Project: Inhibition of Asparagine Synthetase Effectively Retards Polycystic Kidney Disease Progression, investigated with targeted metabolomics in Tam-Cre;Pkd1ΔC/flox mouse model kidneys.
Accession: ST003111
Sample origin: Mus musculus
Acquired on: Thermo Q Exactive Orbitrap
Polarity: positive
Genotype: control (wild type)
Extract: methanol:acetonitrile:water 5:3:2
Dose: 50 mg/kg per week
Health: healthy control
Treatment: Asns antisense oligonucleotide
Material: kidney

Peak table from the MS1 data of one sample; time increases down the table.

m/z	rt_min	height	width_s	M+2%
772.526	3.77	2.1e5	2	-
115.123	3.77	1.8e5	2	-
178.123	3.77	1.6e5	1	-
768.554	3.77	1.6e5	2	-
81.619	3.77	1.6e5	2	-
84.510	3.77	1.5e5	2	-
158.154	3.77	1.5e5	2	-
116.144	3.77	1.4e5	2	-
258.146	3.77	1.3e5	2	-
188.024	3.77	1.3e5	1	-
88.178	3.77	1.2e5	2	-
532.338	3.77	1.1e5	1	-
821.626	3.77	1.0e5	2	-
342.264	3.77	1.0e5	1	-
172.094	3.77	1.0e5	1	-
874.554	3.77	9.4e4	1	-
84.398	3.77	9.2e4	1	-
87.177	3.77	6.6e4	1	-
762.507	3.77	6.2e4	3	-
229.137	3.77	6.1e4	3	-
252.196	3.77	5.5e4	2	-
200.972	3.78	1.5e6	2	-
230.140	3.78	1.3e6	1	-
118.086	3.78	1.3e6	1	-
182.962	3.78	7.3e5	2	-
221.994	3.78	5.7e5	1	-
353.220	3.78	5.3e5	1	-
121.966	3.78	4.5e5	1	-
194.154	3.78	4.1e5	2	-
510.356	3.78	3.4e5	3	-
206.140	3.78	2.0e5	1	-
103.956	3.78	2.0e5	1	-
480.308	3.78	1.8e5	3	-
441.189	3.78	1.1e5	2	-
594.317	3.78	1.1e5	1	-
241.204	3.78	1.5e6	1	-
354.932	3.78	6.3e5	2	-
315.929	3.78	4.9e5	1	-
113.517	3.78	4.9e5	1	-
572.335	3.78	4.5e5	2	-
190.489	3.78	3.0e5	1	-
226.216	3.78	1.9e5	1	-
145.954	3.79	1.3e6	2	-
311.633	3.79	1.0e6	1	-
312.633	3.79	8.3e5	1	-
334.912	3.79	7.5e5	2	-
291.890	3.79	7.4e5	2	-
332.917	3.79	6.6e5	2	-
118.028	3.79	6.2e5	2	-
211.011	3.79	5.0e5	3	-
101.010	3.79	5.0e5	1	-
102.509	3.79	4.8e5	2	-
370.246	3.79	4.7e5	1	-
300.633	3.79	4.0e5	1	-
293.885	3.79	3.7e5	1	-
114.526	3.79	3.7e5	2	-
177.981	3.79	3.0e5	3	-
480.713	3.79	2.1e5	2	-
142.991	3.79	1.7e6	2	-
289.889	3.79	1.7e6	2	-
133.530	3.79	1.6e6	2	-
101.509	3.79	1.6e6	2	-
167.986	3.79	1.5e6	2	-
120.026	3.79	1.5e6	2	-
161.970	3.79	1.5e6	2	-
133.033	3.79	1.3e6	2	-
91.009	3.79	1.3e6	1	-
185.983	3.79	1.3e6	2	65
151.035	3.79	1.0e6	2	-
113.519	3.79	9.9e5	2	-
92.504	3.79	9.4e5	2	-
185.997	3.79	9.2e5	2	-
112.517	3.79	9.1e5	2	-
105.520	3.79	8.4e5	1	-
108.518	3.79	8.4e5	3	-
78.999	3.79	8.3e5	2	-
113.528	3.79	8.2e5	2	-
101.011	3.79	7.6e5	2	-
95.044	3.79	6.8e5	2	-
313.631	3.79	6.2e5	1	-
190.978	3.79	5.8e5	2	-
291.885	3.79	5.6e5	2	-
183.010	3.79	5.5e5	2	-
132.032	3.79	4.8e5	3	-
91.006	3.79	4.4e5	2	-
92.006	3.79	3.7e5	3	-
134.530	3.79	3.6e5	3	-
92.005	3.79	3.6e5	2	-
497.724	3.79	3.5e5	2	-
208.015	3.79	3.3e5	1	-
182.022	3.79	3.2e5	3	-
498.723	3.79	3.1e5	2	-
114.558	3.79	2.8e5	2	-
70.991	3.79	2.7e5	2	-
88.004	3.79	2.3e5	1	-
131.033	3.79	2.0e5	4	-
331.915	3.79	1.8e5	1	-
68.993	3.79	1.6e6	1	-
158.986	3.79	1.5e6	4	-
100.011	3.79	1.4e6	2	-
